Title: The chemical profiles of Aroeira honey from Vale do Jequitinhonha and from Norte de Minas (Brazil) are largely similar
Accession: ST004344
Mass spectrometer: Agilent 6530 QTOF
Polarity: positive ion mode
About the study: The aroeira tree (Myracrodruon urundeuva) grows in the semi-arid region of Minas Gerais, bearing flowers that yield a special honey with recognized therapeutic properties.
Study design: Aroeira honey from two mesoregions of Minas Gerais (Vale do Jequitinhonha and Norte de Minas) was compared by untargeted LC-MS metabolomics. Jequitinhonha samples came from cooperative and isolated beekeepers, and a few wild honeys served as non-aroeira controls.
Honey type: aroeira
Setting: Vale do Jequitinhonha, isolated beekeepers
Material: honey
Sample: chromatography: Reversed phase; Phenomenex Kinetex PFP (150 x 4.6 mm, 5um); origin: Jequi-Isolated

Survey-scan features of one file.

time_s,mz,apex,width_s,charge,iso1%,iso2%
694,308.085,1.5e3,21,-,-,-
694,475.091,1.5e3,4,-,-,-
694,610.260,1.4e3,2,-,-,-
694,281.131,1.4e3,9,-,-,-
694,231.046,1.3e3,6,-,-,-
694,443.155,1.3e3,4,-,-,-
694,254.094,1.3e3,4,-,-,-
694,513.135,1.2e3,3,-,-,-
694,391.138,1.2e3,6,-,-,-
695,505.205,2.2e3,7,-,-,-
695,309.078,1.5e3,4,-,-,-
695,489.225,1.5e3,5,-,-,-
695,395.196,1.4e3,3,-,-,-
695,237.100,1.4e3,13,-,-,-
695,409.162,1.2e3,5,-,-,-
695,387.186,4.4e3,7,1,30,-
695,135.075,2.4e3,6,-,-,-
695,153.016,2.3e3,6,-,-,-
695,171.092,2.0e3,4,-,-,-
695,241.116,2.0e3,3,-,-,-
695,236.155,1.5e3,4,-,-,-
695,277.095,1.3e3,8,-,-,-
695,279.080,1.2e3,6,-,-,-
696,414.264,3.5e3,35,-,-,-
696,641.334,1.9e3,5,-,-,-
696,281.095,1.9e3,5,-,-,-
696,303.141,1.7e3,9,-,-,-
696,279.150,1.6e3,15,-,-,-
696,313.168,1.2e3,8,-,-,-
696,251.119,1.2e3,10,-,-,-
696,477.818,1.2e3,55,-,-,-
696,229.135,3.5e3,5,-,-,-
696,348.113,1.7e3,4,-,-,-
697,257.129,3.5e3,13,-,-,-
697,118.080,2.5e3,29,-,-,-
697,249.098,1.2e3,3,-,-,-
697,381.088,1.2e3,2,-,-,-
697,259.120,1.9e3,3,-,-,-
697,265.016,1.7e3,8,-,-,-
697,241.138,1.3e3,5,-,-,-
697,447.792,1.2e3,17,-,-,-
697,395.162,1.2e3,5,-,-,-
698,190.082,1.5e3,3,-,-,-
698,261.127,1.4e3,5,-,-,-
698,153.123,1.3e3,4,-,-,-
699,224.136,3.6e3,19,-,-,-
699,110.003,3.1e3,36,-,-,-
699,108.075,2.8e3,38,-,-,-
699,195.089,2.6e3,7,-,-,-
699,349.089,2.2e3,4,-,-,-
699,269.094,1.6e3,8,-,-,-
699,293.168,1.2e3,10,-,-,-
699,227.119,3.8e3,6,-,-,-
699,135.111,2.2e3,6,-,-,-
699,133.094,1.9e3,8,-,-,-
699,181.046,1.6e3,7,-,-,-
699,369.057,1.4e3,8,-,-,-
699,348.082,1.4e3,8,-,-,-
699,111.079,1.3e3,8,-,-,-
699,122.120,1.2e3,4,-,-,-
700,267.110,5.4e3,11,-,-,-
700,191.099,2.3e3,6,-,-,-
700,133.058,1.2e3,16,-,-,-
700,385.140,1.2e3,3,-,-,-
700,223.124,4.4e3,7,-,-,-
700,261.098,3.9e3,6,1,26,-
700,217.074,2.1e3,5,-,-,-
700,105.065,2.0e3,9,-,-,-
700,409.172,1.3e3,7,-,-,-
701,537.249,3.7e3,5,-,-,-
701,109.070,1.3e3,4,-,-,-
701,313.150,1.1e3,5,-,-,-
701,243.113,2.8e3,5,-,-,-
701,337.113,2.0e3,6,-,-,-
701,186.143,1.5e3,8,-,-,-
702,240.133,1.3e3,4,-,-,-
702,353.095,3.0e3,4,-,-,-
702,446.167,1.9e3,7,-,-,-
702,318.120,1.9e3,4,-,-,-
702,432.185,1.7e3,3,-,-,-
702,351.131,1.2e3,15,-,-,-
702,271.112,1.2e3,4,-,-,-
703,373.177,3.8e3,5,1,24,-
703,406.213,3.4e3,5,2,36,-
703,241.117,3.2e3,3,-,-,-
703,170.990,1.3e3,20,-,-,-
703,383.116,1.2e3,2,-,-,-
703,395.199,1.9e3,4,-,-,-
703,323.087,1.3e3,4,-,-,-
703,239.120,1.1e3,5,-,-,-
704,410.145,4.7e3,4,1,40,-
704,279.154,1.3e3,11,-,-,-
704,450.204,1.3e3,7,-,-,-
704,217.094,1.3e3,6,-,-,-
704,247.125,2.1e3,8,-,-,-
704,352.095,1.4e3,8,-,-,-
704,144.075,1.2e3,5,-,-,-
705,331.100,1.4e3,4,-,-,-
705,342.117,1.1e3,4,-,-,-
705,123.094,4.3e3,67,-,-,-
705,130.059,3.2e3,5,-,-,-
705,632.257,1.7e3,11,-,-,-
705,142.117,1.6e3,6,-,-,-
705,307.138,1.5e3,7,-,-,-
705,221.111,1.2e3,6,-,-,-
706,297.234,2.0e3,20,-,-,-
706,299.096,1.2e3,9,-,-,-
706,453.171,1.2e3,3,-,-,-
706,179.138,1.1e3,8,-,-,-
706,393.110,4.9e3,5,1,25,-
706,240.936,2.4e3,42,-,-,-
706,241.937,1.9e3,36,-,-,-
706,292.190,1.3e3,6,-,-,-
706,265.020,1.3e3,5,-,-,-
706,179.064,1.3e3,26,-,-,-
706,448.183,1.3e3,3,-,-,-
706,206.967,1.2e3,3,-,-,-
707,234.056,5.6e3,5,-,-,-
707,469.148,4.1e3,5,-,-,-
707,344.142,3.3e3,4,-,-,-
707,289.148,1.9e3,5,-,-,-
707,331.166,1.7e3,17,-,-,-
707,313.169,1.6e3,11,-,-,-
707,176.019,1.5e3,4,-,-,-
707,294.124,1.5e3,4,-,-,-
707,307.106,1.4e3,22,-,-,-
707,337.152,1.2e3,4,-,-,-
707,297.121,1.2e3,6,-,-,-
707,107.043,4.9e3,5,-,-,-
707,175.018,4.3e3,4,-,-,-
707,363.116,3.8e3,3,1,38,-
707,365.025,3.3e3,3,-,-,-
707,288.973,3.0e3,4,-,-,-
707,402.082,2.2e3,4,-,-,-
707,105.039,1.8e3,7,-,-,-
707,207.045,1.8e3,3,-,-,-
707,480.117,1.7e3,3,-,-,-
707,354.169,1.3e3,3,-,-,-
707,133.045,1.2e3,20,-,-,-
707,223.013,1.2e3,4,-,-,-
708,309.124,5.5e3,4,-,-,-
708,379.102,4.7e3,4,-,-,-
708,368.091,3.5e3,3,-,-,-
708,249.037,3.3e3,4,-,-,-
708,233.067,2.8e3,3,-,-,-
708,359.016,2.7e3,3,-,-,-
708,221.024,2.6e3,4,-,-,-
708,479.116,2.4e3,3,-,-,-
708,384.071,2.3e3,3,-,-,-
708,235.055,2.1e3,5,-,-,-
708,248.955,1.8e3,3,-,-,-
708,386.104,1.8e3,4,-,-,-
708,287.142,1.5e3,5,-,-,-
708,361.138,1.5e3,9,-,-,-
708,401.084,1.4e3,3,-,-,-
708,361.212,1.3e3,12,-,-,-
708,356.172,1.3e3,3,-,-,-
708,685.364,1.2e3,2,-,-,-
708,177.017,1.1e3,3,-,-,-
708,211.080,3.6e3,5,-,-,-
708,237.103,3.3e3,5,-,-,-
708,194.987,3.0e3,4,-,-,-
708,194.968,2.8e3,5,-,-,-
708,389.200,1.6e3,5,-,-,-
708,123.038,1.2e3,8,-,-,-
709,321.119,4.3e3,6,-,-,-
709,289.094,3.9e3,4,-,-,-
709,153.122,2.1e3,6,-,-,-
709,349.104,1.5e3,8,-,-,-
709,123.111,1.4e3,11,-,-,-
709,251.119,1.4e3,15,-,-,-
709,299.050,1.3e3,3,-,-,-
709,211.126,1.3e3,4,-,-,-
709,269.057,1.3e3,4,-,-,-
709,136.072,1.2e3,6,-,-,-
709,165.048,1.1e3,6,-,-,-
709,305.148,1.1e3,9,-,-,-
709,283.080,5.5e3,4,-,-,-
709,291.189,3.9e3,7,1,30,-
709,148.107,3.8e3,76,-,-,-
709,262.232,3.1e3,5,-,-,-
709,244.936,2.1e3,26,-,-,-
709,385.114,1.9e3,4,-,-,-
709,133.095,1.9e3,8,-,-,-
709,265.015,1.8e3,17,-,-,-
709,305.062,1.5e3,5,-,-,-
709,111.078,1.4e3,6,-,-,-
709,179.104,1.2e3,5,-,-,-
709,325.265,1.2e3,6,-,-,-
710,191.100,4.1e3,3,-,-,-
710,111.038,3.3e3,5,-,-,-
710,181.117,3.1e3,5,-,-,-
710,210.118,2.9e3,4,-,-,-
710,246.200,2.6e3,6,-,-,-
710,270.109,2.4e3,5,-,-,-
710,365.112,2.4e3,4,-,-,-
710,315.152,2.3e3,11,-,-,-
710,382.147,2.0e3,7,-,-,-
710,381.136,1.9e3,4,-,-,-
710,161.054,1.8e3,50,-,-,-
710,283.109,1.7e3,7,-,-,-
710,198.143,1.7e3,4,-,-,-
710,150.122,1.4e3,12,-,-,-
710,209.111,3.5e3,5,-,-,-
710,128.946,2.2e3,36,-,-,-
710,348.120,2.2e3,13,-,-,-
710,163.107,2.2e3,6,-,-,-
710,121.094,1.9e3,7,-,-,-
710,223.055,1.8e3,7,-,-,-
710,348.080,1.6e3,20,-,-,-
710,167.028,1.5e3,19,-,-,-
710,373.168,1.2e3,5,-,-,-
710,239.081,1.2e3,12,-,-,-
710,136.017,1.2e3,4,-,-,-
711,149.090,1.8e3,17,-,-,-
711,353.149,1.5e3,11,-,-,-
711,317.116,1.5e3,10,-,-,-
711,169.079,1.3e3,7,-,-,-
711,316.112,3.4e3,5,-,-,-
711,154.053,2.2e3,7,-,-,-
711,381.142,2.2e3,10,-,-,-
711,211.084,1.8e3,4,-,-,-
711,138.054,1.7e3,6,-,-,-
711,263.117,1.5e3,17,-,-,-
711,253.100,1.4e3,8,-,-,-
711,195.059,1.2e3,7,-,-,-
711,127.068,1.2e3,26,-,-,-
712,282.107,4.4e3,5,-,-,-
712,428.225,3.0e3,5,2,36,-
712,151.071,2.4e3,8,-,-,-
712,412.172,2.0e3,4,-,-,-
712,243.149,1.9e3,11,-,-,-
712,297.022,1.9e3,3,-,-,-
712,279.152,1.8e3,4,-,-,-
712,112.950,1.5e3,31,-,-,-
712,341.183,1.2e3,4,-,-,-
712,275.112,3.6e3,5,-,-,-
712,257.099,2.8e3,4,-,-,-
712,348.117,2.3e3,12,-,-,-
712,281.041,1.6e3,5,-,-,-
712,111.084,1.4e3,22,-,-,-
712,454.193,1.2e3,5,-,-,-
712,425.208,1.1e3,8,-,-,-
713,581.274,2.3e3,4,1,38,-
713,276.115,1.2e3,2,-,-,-
713,278.171,1.2e3,3,-,-,-
713,104.102,1.2e3,12,-,-,-
713,213.142,3.6e3,7,-,-,-
713,445.792,2.4e3,100,-,-,-
713,405.098,1.9e3,3,-,-,-
713,249.140,1.9e3,6,-,-,-
713,394.292,1.2e3,8,-,-,-
714,253.135,4.9e3,7,-,-,-
714,365.107,2.7e3,11,1,36,-
714,185.112,1.3e3,5,-,-,-
714,201.012,1.3e3,5,-,-,-
714,273.168,1.2e3,3,-,-,-
714,137.091,1.8e3,15,-,-,-
714,136.107,1.7e3,13,-,-,-
714,943.993,1.2e3,22,-,-,-
715,228.095,1.8e3,5,-,-,-
715,337.113,1.7e3,6,-,-,-
715,235.082,1.4e3,6,-,-,-
715,223.087,1.4e3,10,-,-,-
715,369.056,2.1e3,23,-,-,-
715,449.784,1.8e3,14,-,-,-
715,211.086,1.8e3,8,-,-,-
715,441.167,1.5e3,6,-,-,-
715,289.121,1.3e3,5,-,-,-
715,456.180,1.3e3,9,-,-,-
715,349.124,1.2e3,6,-,-,-
715,235.086,1.1e3,16,-,-,-
716,455.178,2.6e3,8,-,-,-
716,279.057,1.9e3,6,-,-,-
716,279.154,1.4e3,4,-,-,-
716,210.080,1.2e3,3,-,-,-
716,249.104,3.3e3,5,-,-,-
716,293.169,1.3e3,3,-,-,-
716,350.228,1.1e3,4,-,-,-
717,309.125,5.5e3,4,-,-,-
717,349.091,5.2e3,4,-,-,-
717,181.080,5.0e3,4,-,-,-
717,287.120,4.0e3,4,-,-,-
717,153.083,3.4e3,4,-,-,-
717,205.081,1.9e3,5,-,-,-
717,207.095,1.8e3,5,-,-,-
717,331.102,1.6e3,11,-,-,-
717,288.123,1.5e3,3,-,-,-
717,151.106,1.5e3,23,-,-,-
717,337.154,1.3e3,8,-,-,-
717,421.201,1.1e3,7,-,-,-
717,381.137,3.2e3,8,-,-,-
717,153.086,3.0e3,5,-,-,-
717,201.118,2.8e3,7,-,-,-
717,159.077,2.7e3,10,-,-,-
717,135.074,2.6e3,5,-,-,-
717,119.080,2.1e3,8,-,-,-
717,205.117,2.0e3,4,-,-,-
717,125.090,2.0e3,5,-,-,-
717,396.175,1.9e3,5,-,-,-
717,100.927,1.5e3,37,-,-,-
717,117.064,1.4e3,5,-,-,-
717,191.065,1.4e3,5,-,-,-
717,427.139,1.4e3,6,-,-,-
718,345.116,4.6e3,5,-,-,-
718,220.106,3.8e3,4,-,-,-
718,145.058,2.7e3,4,-,-,-
718,187.069,1.8e3,4,-,-,-
718,219.132,1.6e3,5,-,-,-
718,339.130,1.2e3,9,-,-,-
718,349.174,1.2e3,5,-,-,-
718,261.130,1.2e3,4,-,-,-
718,367.061,4.2e3,42,1,29,-
718,149.054,2.5e3,5,-,-,-
718,121.023,2.5e3,20,-,-,-
718,120.076,2.0e3,7,-,-,-
718,245.072,1.7e3,6,-,-,-
718,399.156,1.2e3,3,-,-,-
719,123.075,2.0e3,7,-,-,-
719,397.134,1.8e3,4,-,-,-
719,130.060,1.8e3,8,-,-,-
719,105.028,1.6e3,11,-,-,-
719,257.110,1.5e3,3,-,-,-
719,306.130,1.5e3,3,-,-,-
719,303.142,1.4e3,12,-,-,-
719,361.091,1.3e3,5,-,-,-
719,209.042,1.2e3,7,-,-,-
719,217.098,1.2e3,11,-,-,-
719,207.026,1.1e3,4,-,-,-
719,251.156,2.2e3,5,-,-,-
719,297.106,2.1e3,4,-,-,-
719,176.980,1.9e3,5,-,-,-
719,279.150,1.6e3,3,-,-,-
719,133.078,1.6e3,4,-,-,-
719,311.138,1.2e3,6,-,-,-
720,450.237,2.8e3,4,2,49,-
720,232.129,2.3e3,5,-,-,-
720,221.108,1.4e3,7,-,-,-
720,200.101,1.3e3,6,-,-,-
720,241.082,1.2e3,5,-,-,-
720,268.058,2.4e3,22,-,-,-
720,308.084,2.0e3,28,-,-,-
720,273.127,1.4e3,4,-,-,-
720,201.115,1.4e3,6,-,-,-
720,123.110,1.4e3,12,-,-,-
720,423.148,1.2e3,4,-,-,-
720,441.798,1.2e3,15,-,-,-
721,353.237,3.1e3,5,-,-,-
721,141.953,1.6e3,5,-,-,-
721,352.091,1.5e3,7,-,-,-
721,293.126,1.3e3,4,-,-,-
721,281.169,1.2e3,5,-,-,-
721,299.108,1.1e3,5,-,-,-
721,335.099,5.2e3,26,-,-,-
721,367.161,4.8e3,4,1,32,-
721,405.241,3.4e3,11,1,26,-
721,313.120,2.7e3,6,-,-,-
721,329.168,2.3e3,6,-,-,-
721,428.157,1.3e3,4,-,-,-
721,356.129,1.3e3,8,-,-,-
722,238.139,1.5e3,5,-,-,-
723,242.944,4.9e3,5,-,-,-
723,377.111,3.0e3,5,-,-,-
724,355.129,4.3e3,5,-,-,-
724,323.140,2.8e3,5,-,-,-
724,145.048,1.5e3,5,-,-,-
724,123.099,1.4e3,6,-,-,-
724,233.077,1.2e3,4,-,-,-
724,113.964,5.6e3,6,-,-,-
724,100.957,4.6e3,5,-,-,-
724,131.930,3.1e3,5,-,-,-
724,114.956,2.2e3,4,-,-,-
724,165.903,2.0e3,4,-,-,-
724,112.956,1.8e3,6,-,-,-
724,115.931,1.6e3,5,-,-,-
724,121.028,1.6e3,4,-,-,-
724,335.144,1.3e3,6,-,-,-
725,128.987,4.0e3,4,-,-,-
725,184.986,3.5e3,6,-,-,-
725,182.986,3.2e3,5,-,-,-
725,142.963,2.8e3,5,-,-,-
725,185.042,2.6e3,5,-,-,-
725,158.998,2.3e3,6,-,-,-
725,127.040,2.2e3,5,-,-,-
725,140.962,1.9e3,4,-,-,-
725,205.085,1.9e3,6,-,-,-
725,101.963,1.9e3,4,-,-,-
725,227.126,1.4e3,6,-,-,-
725,157.083,1.2e3,5,-,-,-
725,121.051,3.7e3,5,-,-,-
725,118.086,2.0e3,4,-,-,-
725,136.932,1.9e3,5,-,-,-
725,241.944,1.9e3,5,-,-,-
725,313.126,1.3e3,5,-,-,-
726,160.076,5.1e3,7,-,-,-
726,143.959,4.5e3,6,1,15,54
726,299.089,3.0e3,5,-,-,-
726,171.102,2.4e3,6,-,-,-
726,240.942,2.1e3,5,-,-,-
726,115.958,2.0e3,6,-,-,-
